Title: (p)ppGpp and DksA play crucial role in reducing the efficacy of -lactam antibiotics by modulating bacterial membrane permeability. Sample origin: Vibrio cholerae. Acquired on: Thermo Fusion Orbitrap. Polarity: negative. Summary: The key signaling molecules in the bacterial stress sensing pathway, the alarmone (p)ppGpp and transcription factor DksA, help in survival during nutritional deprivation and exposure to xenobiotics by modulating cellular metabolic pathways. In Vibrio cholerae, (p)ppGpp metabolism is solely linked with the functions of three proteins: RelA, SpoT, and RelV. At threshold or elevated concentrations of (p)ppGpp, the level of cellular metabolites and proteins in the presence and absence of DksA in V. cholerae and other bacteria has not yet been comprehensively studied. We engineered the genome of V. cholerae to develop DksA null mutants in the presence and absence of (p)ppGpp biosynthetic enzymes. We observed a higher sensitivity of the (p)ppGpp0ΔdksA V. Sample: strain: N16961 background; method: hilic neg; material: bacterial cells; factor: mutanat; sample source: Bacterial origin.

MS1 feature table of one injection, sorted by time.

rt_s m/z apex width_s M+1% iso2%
481 157.1233 3.2e4 55 - -
481 434.8648 1.3e4 53 - -
481 270.9161 1.2e4 103 - -
481 452.8365 1.1e4 30 - -
481 312.8487 7.6e3 25 - -
481 191.1077 7.3e3 197 - -
483 310.8513 1.3e4 138 - -
483 408.8284 9.7e3 214 - -
483 556.8865 9.4e3 57 - -
483 608.7724 5.6e3 37 - -
483 596.8219 5.0e3 14 - -
485 254.8848 2.7e4 253 - -
485 112.0232 8.6e3 170 - -
485 490.8315 6.7e3 44 - -
487 434.2663 1.3e4 257 28 -
487 374.2451 1.2e4 193 - -
487 166.0509 7.7e3 246 - -
487 412.8178 7.1e3 51 - -
487 514.8760 5.1e3 39 - -
488 108.9018 3.6e4 14 - -
488 136.8916 1.4e4 131 - -
488 314.9058 1.1e4 62 - -
488 532.8418 1.1e4 62 - -
488 416.8413 8.5e3 174 - -
488 388.8384 7.5e3 85 - -
488 630.8195 6.7e3 44 - -
488 215.0328 6.1e3 202 - -
488 171.0063 5.9e3 78 - -
490 328.8174 1.1e4 133 - -
490 212.8741 1.0e4 62 - -
490 225.1861 7.0e3 158 - -
490 248.8688 5.5e3 89 - -
492 154.9750 5.6e3 115 - -
494 256.8820 1.2e4 149 - -
494 93.0092 7.3e3 74 - -
494 132.0566 6.0e3 42 - -
496 432.8728 9.0e3 81 - -
496 550.8137 8.4e3 50 - -
496 486.8155 5.9e3 81 - -
496 143.9784 5.0e3 67 - -
497 108.9018 4.4e4 14 - -
497 426.7941 9.1e3 78 - -
497 180.8399 9.0e3 57 - -
497 135.0310 8.8e3 19 - -
497 378.8856 8.4e3 69 - -
497 318.8644 8.4e3 87 - -
497 130.0508 6.7e3 87 - -
497 510.8600 6.7e3 80 - -
497 346.9283 6.0e3 110 - -
497 392.7971 5.4e3 205 - -
497 151.0512 5.4e3 94 - -
499 368.8932 1.6e4 496 - -
499 213.1860 5.2e3 154 - -
501 376.9063 2.3e4 554 - -
501 194.9466 1.8e4 161 - -
501 330.8147 9.8e3 232 - -
501 232.8374 7.1e3 105 - -
501 378.9044 6.4e3 298 - -
503 134.0471 3.6e4 27 - -
503 466.8703 1.1e4 53 - -
503 132.8677 8.9e3 170 - -
504 131.0824 2.4e4 23 - -
504 161.0454 1.4e4 631 - -
506 344.8487 9.7e3 117 - -
508 406.8098 5.6e3 41 - -
508 608.8375 5.0e3 37 - -
508 270.2158 4.9e3 50 - -
510 178.8429 1.4e4 331 - -
510 178.8404 1.0e4 197 - -
510 85.0293 7.2e3 35 - -
510 264.9136 6.8e3 21 - -
510 646.7934 5.9e3 60 - -
511 246.0499 8.3e3 12 - -
511 123.0279 8.1e3 76 - -
511 339.2002 6.0e3 76 - -
511 129.0192 5.8e3 291 - -
511 210.9316 5.3e3 37 - -
513 243.0754 2.4e4 14 - -
513 227.1014 1.5e4 12 - -
513 219.0309 1.4e4 11 - -
513 203.0569 1.1e4 12 - -
513 230.0759 5.1e3 11 - -
513 221.0280 4.9e3 7 - -
515 144.1109 3.5e4 18 - -
515 157.1233 3.3e4 165 13 -
515 170.9021 1.1e4 143 - -
515 306.8353 8.5e3 133 - -
515 376.9449 6.8e3 113 - -
515 185.1547 6.0e3 181 - -
515 245.0547 5.6e3 11 - -
517 134.9444 5.7e3 19 - -
519 230.8403 1.2e4 87 - -
519 86.0245 5.1e3 71 - -
520 130.9571 5.5e3 83 - -
522 171.1390 1.8e4 367 - -
522 624.7460 6.5e3 21 - -
522 622.7492 5.5e3 60 - -
524 157.0869 3.5e4 133 - -
524 179.0560 5.7e3 37 - -
524 242.9854 5.2e3 90 - -
526 108.9018 5.4e4 27 - -
526 180.8400 1.1e4 55 - -
526 135.0311 8.1e3 37 - -
526 490.7741 6.2e3 18 - -
526 514.8184 6.0e3 85 - -
526 588.7514 5.4e3 71 - -
526 173.1182 4.9e3 110 - -
527 191.0197 1.0e4 108 - -
527 122.0358 5.2e3 69 - -
533 584.7929 5.4e3 51 - -
534 127.0011 4.7e4 41 - -
534 272.9135 6.1e3 179 - -
534 380.8895 5.0e3 103 - -
536 524.7716 6.6e3 94 - -
536 124.0515 5.2e3 25 - -
538 450.8386 1.4e4 291 - -
538 662.7671 4.9e3 44 - -
540 428.8569 7.5e3 133 - -
542 236.8613 1.2e4 131 - -
542 99.0086 8.3e3 168 - -
542 120.0565 6.3e3 12 - -
542 346.8460 6.1e3 37 - -
543 354.8594 1.2e4 373 - -
543 330.8798 9.3e3 175 - -
545 390.2945 1.1e4 166 - -
547 648.7908 5.2e3 142 - -
547 400.7578 5.0e3 53 - -
549 152.0352 1.8e4 243 - -
550 194.9058 5.1e3 101 - -
550 310.7939 5.0e3 37 - -
552 135.0310 8.8e3 27 - -
554 158.9700 3.3e4 156 - -
554 205.1598 7.9e3 46 - -
554 404.8124 7.6e3 170 - -
556 134.9444 6.1e3 41 - -
556 136.9414 5.8e3 106 - -
556 584.7925 5.0e3 18 - -
558 406.9494 5.2e3 152 - -
559 530.8499 6.2e3 149 - -
561 98.9667 5.1e4 128 - -
561 387.2755 5.9e3 92 - -
561 111.0086 5.4e3 87 - -
563 588.7513 6.1e3 90 - -
565 123.0198 5.7e3 55 - -
566 129.0556 3.8e4 166 - -
566 416.8989 5.1e3 11 - -
568 165.0192 2.2e4 708 - -
568 180.8398 6.1e3 11 - -
570 408.7710 5.7e3 113 - -
570 265.1481 5.3e3 161 - -
572 502.7896 5.6e3 119 - -
573 108.9018 5.9e4 87 - -
575 127.0011 4.2e4 30 - -
579 418.3259 5.7e3 145 - -
579 622.7497 5.1e3 76 - -
579 482.7610 5.0e3 96 - -
579 125.9000 4.9e3 50 - -
581 468.8679 6.2e3 113 - -
581 624.7462 6.1e3 55 - -
581 326.1879 5.7e3 151 - -
581 236.9714 5.4e3 124 - -
581 352.8678 5.0e3 66 - -
584 476.8626 6.0e3 80 - -
584 139.0512 5.7e3 133 - -
588 133.0141 5.4e4 41 - -
588 135.0310 7.1e3 23 - -
588 410.7686 5.6e3 66 - -
589 96.9599 5.1e3 506 - -
591 115.0399 4.1e4 76 - -
591 151.0610 9.7e3 330 - -
591 221.0667 6.1e3 425 - -
593 116.9723 6.0e4 14 - -
593 272.8381 7.2e3 237 - -
593 566.7697 5.0e3 60 - -
595 90.9356 6.1e3 154 - -
595 164.0208 5.2e3 179 - -
596 294.9032 4.9e4 740 5 -
596 157.0519 5.6e3 19 - -
598 474.8834 1.2e4 396 - -
598 177.0404 5.6e3 21 - -
602 134.0471 3.3e4 32 - -
602 157.0513 5.1e3 53 - -
605 232.9791 5.7e3 154 - -
607 162.9398 6.4e3 166 - -
607 130.0409 5.2e3 120 - -
607 147.0298 4.9e3 89 - -
609 125.0355 1.3e4 568 - -
609 135.0310 7.6e3 28 - -
609 119.0249 7.0e3 39 - -
611 526.8343 5.5e3 133 - -
612 246.8716 7.3e3 314 - -
612 119.9468 5.0e3 94 - -
616 624.7463 6.6e3 121 - -
618 113.0606 5.6e3 209 - -
618 173.0818 4.9e3 48 - -
620 339.2002 6.1e3 120 - -
620 87.0198 5.2e3 120 - -
621 98.9667 5.2e4 34 - -
621 129.0556 3.8e4 67 - -
623 297.1532 1.5e4 410 - -
